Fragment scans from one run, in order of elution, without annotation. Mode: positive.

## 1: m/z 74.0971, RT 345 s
| m/z | rel. int. |
|---|---|
| 56.0502 | 18 |
| 57.0342 | 7 |
| 57.0706 | 2 |
| 74.0970 | 100 |

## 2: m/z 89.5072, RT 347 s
| m/z | rel. int. |
|---|---|
| 61.0291 | 28 |
| 62.0608 | 6 |
| 72.0813 | 100 |
| 78.0675 | 5 |

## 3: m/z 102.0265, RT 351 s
| m/z | rel. int. |
|---|---|
| 56.9655 | 100 |
| 70.0131 | 12 |
| 79.0184 | 48 |
| 88.0235 | 20 |

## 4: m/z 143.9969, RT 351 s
| m/z | rel. int. |
|---|---|
| 70.0656 | 3 |
| 84.9601 | 100 |
| 98.0603 | 20 |
| 98.0969 | 6 |
| 102.9705 | 16 |
| 135.9998 | 2 |

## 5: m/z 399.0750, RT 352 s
| m/z | rel. int. |
|---|---|
| 56.9655 | 21 |
| 84.9601 | 9 |
| 95.0496 | 4 |
| 105.0338 | 82 |
| 149.0596 | 66 |
| 160.9911 | 3 |
| 179.0015 | 19 |
| 197.0121 | 89 |
| 202.0171 | 4 |
| 215.0224 | 26 |
| 220.0277 | 14 |
| 238.0387 | 3 |
| 267.0535 | 12 |
| 285.0641 | 3 |
| 371.0793 | 22 |
| 389.0874 | 2 |
| 399.0745 | 100 |

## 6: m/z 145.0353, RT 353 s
| m/z | rel. int. |
|---|---|
| 60.9871 | 3 |
| 62.9297 | 5 |
| 78.9976 | 6 |
| 84.9601 | 2 |
| 97.0080 | 13 |
| 104.0088 | 4 |
| 120.0235 | 3 |
| 121.9662 | 10 |
| 122.0194 | 100 |
| 140.0302 | 2 |
| 145.0352 | 20 |

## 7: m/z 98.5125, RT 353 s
| m/z | rel. int. |
|---|---|
| 56.9655 | 100 |
| 57.0454 | 2 |

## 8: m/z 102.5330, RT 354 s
| m/z | rel. int. |
|---|---|
| 56.9655 | 100 |
| 70.0132 | 9 |
| 79.0184 | 42 |
| 88.0236 | 19 |

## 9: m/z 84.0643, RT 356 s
| m/z | rel. int. |
|---|---|
| 56.0502 | 100 |
| 58.8968 | 4 |

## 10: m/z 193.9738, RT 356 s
| m/z | rel. int. |
|---|---|
| 58.0659 | 23 |
| 107.0495 | 19 |
| 135.0441 | 100 |
| 152.9473 | 5 |
| 170.9574 | 4 |

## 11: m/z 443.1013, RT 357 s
| m/z | rel. int. |
|---|---|
| 56.9655 | 16 |
| 105.0338 | 57 |
| 119.0018 | 4 |
| 149.0596 | 73 |
| 160.9911 | 1 |
| 163.0276 | 11 |
| 179.0011 | 11 |
| 186.0438 | 3 |
| 197.0121 | 58 |
| 215.0224 | 20 |
| 220.0285 | 8 |
| 267.0535 | 13 |
| 285.0639 | 3 |
| 293.0698 | 4 |
| 311.0800 | 10 |
| 415.1053 | 9 |
| 443.1008 | 100 |

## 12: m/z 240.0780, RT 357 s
| m/z | rel. int. |
|---|---|
| 53.0393 | 4 |
| 56.9655 | 13 |
| 95.0495 | 11 |
| 105.0338 | 100 |
| 106.0371 | 4 |
| 119.0017 | 2 |
| 163.0276 | 6 |
| 179.0013 | 7 |
| 197.0121 | 31 |
| 208.0567 | 14 |
| 215.0224 | 7 |
| 217.0621 | 2 |
| 220.0278 | 4 |

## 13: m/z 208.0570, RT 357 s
| m/z | rel. int. |
|---|---|
| 84.9601 | 100 |
| 102.9705 | 16 |
| 120.9809 | 4 |
| 125.9863 | 18 |
| 143.9967 | 24 |
| 167.0128 | 8 |
| 174.9848 | 2 |
| 184.9691 | 5 |

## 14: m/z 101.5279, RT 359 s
| m/z | rel. int. |
|---|---|
| 56.9655 | 100 |
| 59.0610 | 3 |
| 70.0131 | 15 |
| 79.0184 | 48 |
| 88.0235 | 17 |

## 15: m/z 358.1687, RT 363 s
| m/z | rel. int. |
|---|---|
| 56.9655 | 8 |
| 245.1213 | 3 |
| 256.0622 | 2 |
| 263.1314 | 5 |
| 281.1421 | 5 |
| 291.1267 | 4 |
| 293.1064 | 2 |
| 317.1412 | 35 |
| 326.1470 | 29 |
| 326.6502 | 4 |
| 335.1523 | 100 |
| 337.6548 | 19 |
| 338.1563 | 3 |
| 346.6601 | 7 |
| 353.1627 | 20 |
| 358.1682 | 26 |

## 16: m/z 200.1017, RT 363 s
| m/z | rel. int. |
|---|---|
| 55.9351 | 71 |
| 56.9656 | 28 |
| 57.0706 | 51 |
| 72.9376 | 17 |
| 88.9688 | 16 |
| 90.9481 | 13 |
| 107.9506 | 12 |
| 125.9611 | 7 |
| 128.9508 | 100 |
| 135.9453 | 36 |
| 146.9613 | 51 |
| 153.9556 | 18 |
| 156.0800 | 54 |
| 158.9608 | 42 |
| 165.0856 | 20 |
| 168.0800 | 12 |
| 169.9769 | 26 |
| 176.9813 | 94 |
| 177.0854 | 53 |
| 186.0908 | 31 |
| 194.9918 | 20 |
| 200.1015 | 6 |

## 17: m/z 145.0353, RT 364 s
| m/z | rel. int. |
|---|---|
| 60.9872 | 4 |
| 62.9297 | 6 |
| 78.9977 | 6 |
| 97.0080 | 12 |
| 104.0086 | 5 |
| 120.0237 | 2 |
| 121.9662 | 13 |
| 122.0193 | 100 |
| 140.0299 | 3 |
| 145.0351 | 22 |

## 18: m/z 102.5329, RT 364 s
| m/z | rel. int. |
|---|---|
| 56.9655 | 100 |
| 70.0130 | 10 |
| 79.0184 | 42 |
| 88.0236 | 19 |

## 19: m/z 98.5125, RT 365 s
| m/z | rel. int. |
|---|---|
| 56.9655 | 100 |
| 57.0454 | 2 |

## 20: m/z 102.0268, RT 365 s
| m/z | rel. int. |
|---|---|
| 56.9655 | 100 |
| 70.0131 | 12 |
| 79.0184 | 46 |
| 88.0235 | 27 |

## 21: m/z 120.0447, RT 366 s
| m/z | rel. int. |
|---|---|
| 60.0622 | 6 |
| 102.0917 | 100 |
| 120.0446 | 14 |

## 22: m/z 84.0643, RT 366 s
| m/z | rel. int. |
|---|---|
| 56.0502 | 100 |

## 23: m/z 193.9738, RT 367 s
| m/z | rel. int. |
|---|---|
| 58.0658 | 26 |
| 107.0493 | 19 |
| 135.0441 | 100 |
| 152.9470 | 3 |
| 170.9574 | 3 |

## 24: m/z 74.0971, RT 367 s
| m/z | rel. int. |
|---|---|
| 56.0503 | 16 |
| 57.0341 | 8 |
| 57.0705 | 1 |
| 74.0970 | 100 |

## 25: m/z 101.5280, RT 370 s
| m/z | rel. int. |
|---|---|
| 56.9655 | 100 |
| 59.0611 | 5 |
| 70.0131 | 15 |
| 79.0184 | 47 |
| 88.0236 | 17 |

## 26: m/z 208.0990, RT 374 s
| m/z | rel. int. |
|---|---|
| 84.9601 | 100 |
| 102.9705 | 14 |
| 120.9809 | 4 |
| 125.9862 | 17 |
| 143.9967 | 23 |
| 167.0126 | 9 |
| 184.9689 | 4 |

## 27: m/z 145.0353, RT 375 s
| m/z | rel. int. |
|---|---|
| 60.9871 | 3 |
| 62.9297 | 8 |
| 78.9976 | 6 |
| 84.9601 | 3 |
| 97.0079 | 15 |
| 103.9560 | 2 |
| 104.0089 | 3 |
| 120.0239 | 3 |
| 121.9662 | 15 |
| 122.0193 | 100 |
| 140.0298 | 2 |
| 145.0351 | 21 |

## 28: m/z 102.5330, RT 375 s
| m/z | rel. int. |
|---|---|
| 56.9655 | 100 |
| 70.0130 | 10 |
| 79.0183 | 45 |
| 88.0234 | 19 |

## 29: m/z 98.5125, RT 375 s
| m/z | rel. int. |
|---|---|
| 56.9655 | 100 |
| 57.0454 | 4 |

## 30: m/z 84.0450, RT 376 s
| m/z | rel. int. |
|---|---|
| 56.0502 | 22 |
| 84.0448 | 100 |

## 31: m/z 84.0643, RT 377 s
| m/z | rel. int. |
|---|---|
| 56.0502 | 100 |

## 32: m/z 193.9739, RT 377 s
| m/z | rel. int. |
|---|---|
| 58.0658 | 24 |
| 107.0493 | 18 |
| 135.0440 | 100 |
| 170.9576 | 2 |
| 176.0705 | 3 |

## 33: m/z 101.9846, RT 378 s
| m/z | rel. int. |
|---|---|
| 56.9655 | 100 |
| 70.0131 | 13 |
| 79.0184 | 47 |
| 88.0235 | 19 |

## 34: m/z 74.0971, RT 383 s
| m/z | rel. int. |
|---|---|
| 56.0502 | 14 |
| 57.0342 | 7 |
| 74.0969 | 100 |

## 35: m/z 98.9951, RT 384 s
| m/z | rel. int. |
|---|---|
| 56.9656 | 100 |

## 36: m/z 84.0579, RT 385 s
| m/z | rel. int. |
|---|---|
| 56.0502 | 67 |
| 84.0559 | 100 |

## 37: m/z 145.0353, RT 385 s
| m/z | rel. int. |
|---|---|
| 60.9871 | 4 |
| 62.9297 | 10 |
| 78.9975 | 8 |
| 84.9601 | 3 |
| 97.0078 | 13 |
| 103.9557 | 3 |
| 104.0086 | 3 |
| 120.0233 | 3 |
| 121.9662 | 20 |
| 122.0193 | 100 |
| 140.0294 | 4 |
| 145.0350 | 23 |

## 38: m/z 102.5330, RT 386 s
| m/z | rel. int. |
|---|---|
| 56.9655 | 100 |
| 70.0131 | 10 |
| 79.0184 | 33 |
| 88.0236 | 23 |

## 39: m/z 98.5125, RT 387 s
| m/z | rel. int. |
|---|---|
| 56.9655 | 100 |
| 57.0454 | 5 |
| 70.0657 | 2 |

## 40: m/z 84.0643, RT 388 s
| m/z | rel. int. |
|---|---|
| 56.0502 | 100 |
| 57.0703 | 5 |

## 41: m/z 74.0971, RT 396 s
| m/z | rel. int. |
|---|---|
| 56.0502 | 13 |
| 57.0342 | 7 |
| 57.0706 | 2 |
| 74.0969 | 100 |

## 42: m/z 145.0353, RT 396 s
| m/z | rel. int. |
|---|---|
| 60.9872 | 4 |
| 62.9297 | 12 |
| 78.9974 | 8 |
| 97.0079 | 13 |
| 103.9559 | 4 |
| 104.0088 | 5 |
| 120.0237 | 2 |
| 121.9661 | 25 |
| 122.0193 | 100 |
| 140.0294 | 3 |
| 145.0352 | 22 |

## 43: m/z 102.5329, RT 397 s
| m/z | rel. int. |
|---|---|
| 56.9655 | 100 |
| 70.0131 | 4 |
| 79.0183 | 39 |
| 88.0235 | 20 |
| 91.0276 | 3 |

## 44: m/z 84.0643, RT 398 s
| m/z | rel. int. |
|---|---|
| 51.9930 | 6 |
| 53.9661 | 6 |
| 56.0502 | 100 |

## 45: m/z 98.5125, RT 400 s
| m/z | rel. int. |
|---|---|
| 56.9655 | 100 |

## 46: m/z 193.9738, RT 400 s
| m/z | rel. int. |
|---|---|
| 58.0658 | 28 |
| 107.0493 | 19 |
| 135.0440 | 100 |
| 170.9576 | 5 |
| 176.0702 | 3 |

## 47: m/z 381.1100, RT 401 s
| m/z | rel. int. |
|---|---|
| 62.8917 | 21 |
| 73.0341 | 22 |
| 171.0624 | 100 |
| 275.0781 | 24 |
| 315.9492 | 21 |

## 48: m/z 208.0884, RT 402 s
| m/z | rel. int. |
|---|---|
| 56.9655 | 4 |
| 84.9601 | 100 |
| 102.9705 | 15 |
| 120.9808 | 4 |
| 125.9862 | 17 |
| 143.9966 | 23 |
| 167.0126 | 9 |
| 176.0667 | 4 |
| 184.9686 | 2 |

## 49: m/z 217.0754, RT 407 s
| m/z | rel. int. |
|---|---|
| 56.9654 | 19 |
| 57.0706 | 4 |
| 70.8859 | 5 |
| 84.9603 | 3 |
| 91.0546 | 100 |
| 92.0578 | 2 |
| 97.9915 | 2 |
| 129.0224 | 3 |
| 149.0483 | 7 |
| 173.1008 | 3 |
| 185.1246 | 2 |

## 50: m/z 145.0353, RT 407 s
| m/z | rel. int. |
|---|---|
| 62.9297 | 17 |
| 70.0991 | 6 |
| 78.9976 | 5 |
| 97.0080 | 11 |
| 103.9559 | 4 |
| 104.0087 | 4 |
| 121.9662 | 39 |
| 122.0193 | 100 |
| 140.0295 | 3 |
| 145.0351 | 27 |

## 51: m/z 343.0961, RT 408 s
| m/z | rel. int. |
|---|---|
| 56.9655 | 71 |
| 105.0337 | 35 |
| 129.0222 | 12 |
| 131.0380 | 19 |
| 147.0325 | 12 |
| 149.0485 | 46 |
| 163.0751 | 23 |
| 167.0590 | 8 |
| 172.0644 | 8 |
| 179.0013 | 9 |
| 181.0170 | 7 |
| 197.0120 | 30 |
| 215.0226 | 9 |
| 235.0636 | 11 |
| 253.0742 | 81 |
| 271.0843 | 31 |
| 276.0902 | 18 |
| 279.0532 | 54 |
| 294.1012 | 8 |
| 297.0640 | 100 |
| 302.0688 | 27 |
| 320.0801 | 22 |

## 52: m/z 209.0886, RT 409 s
| m/z | rel. int. |
|---|---|
| 56.9654 | 8 |
| 57.0706 | 3 |
| 69.0705 | 2 |
| 84.9601 | 100 |
| 85.9634 | 15 |
| 102.9706 | 11 |
| 125.9860 | 13 |
| 126.9901 | 3 |
| 143.9968 | 17 |
| 145.0001 | 13 |
| 153.1269 | 3 |
| 167.0125 | 7 |

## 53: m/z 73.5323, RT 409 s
| m/z | rel. int. |
|---|---|
| 56.0501 | 100 |
| 57.0343 | 19 |
| 57.0705 | 14 |
| 59.0781 | 13 |
| 70.9927 | 23 |

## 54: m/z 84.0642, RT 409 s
| m/z | rel. int. |
|---|---|
| 50.0735 | 6 |
| 56.0502 | 100 |
| 59.0754 | 6 |

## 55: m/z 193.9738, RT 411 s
| m/z | rel. int. |
|---|---|
| 58.0658 | 29 |
| 107.0494 | 18 |
| 135.0440 | 100 |

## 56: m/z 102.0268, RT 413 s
| m/z | rel. int. |
|---|---|
| 56.9655 | 100 |
| 70.0131 | 15 |
| 79.0184 | 40 |
| 88.0235 | 25 |

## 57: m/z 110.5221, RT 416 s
| m/z | rel. int. |
|---|---|
| 56.9655 | 10 |
| 60.0450 | 5 |
| 69.0454 | 5 |
| 72.9376 | 7 |
| 77.9992 | 14 |
| 79.0184 | 4 |
| 87.0044 | 100 |
| 88.0046 | 21 |
| 88.0235 | 12 |
| 90.9481 | 4 |
| 96.0096 | 10 |
| 97.0098 | 15 |
| 99.0139 | 6 |

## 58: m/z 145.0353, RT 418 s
| m/z | rel. int. |
|---|---|
| 62.9297 | 27 |
| 78.9976 | 7 |
| 84.9601 | 2 |
| 97.0079 | 13 |
| 103.9559 | 8 |
| 104.0088 | 4 |
| 121.9662 | 61 |
| 122.0193 | 100 |
| 145.0350 | 24 |

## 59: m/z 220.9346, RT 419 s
| m/z | rel. int. |
|---|---|
| 56.9655 | 10 |
| 57.0706 | 10 |
| 90.9770 | 100 |
| 174.9844 | 19 |
| 197.0123 | 3 |
| 198.0005 | 10 |

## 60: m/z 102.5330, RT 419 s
| m/z | rel. int. |
|---|---|
| 56.9655 | 100 |
| 70.0133 | 15 |
| 79.0184 | 43 |
| 88.0236 | 14 |

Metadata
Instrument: Q Exactive Plus
Method: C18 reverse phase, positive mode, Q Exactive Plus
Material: backyard soil
Setting: city: Broken Arrow
Extract: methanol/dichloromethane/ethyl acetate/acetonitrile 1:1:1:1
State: OK
Study: Universtiy of Oklahoma USA soils 2019
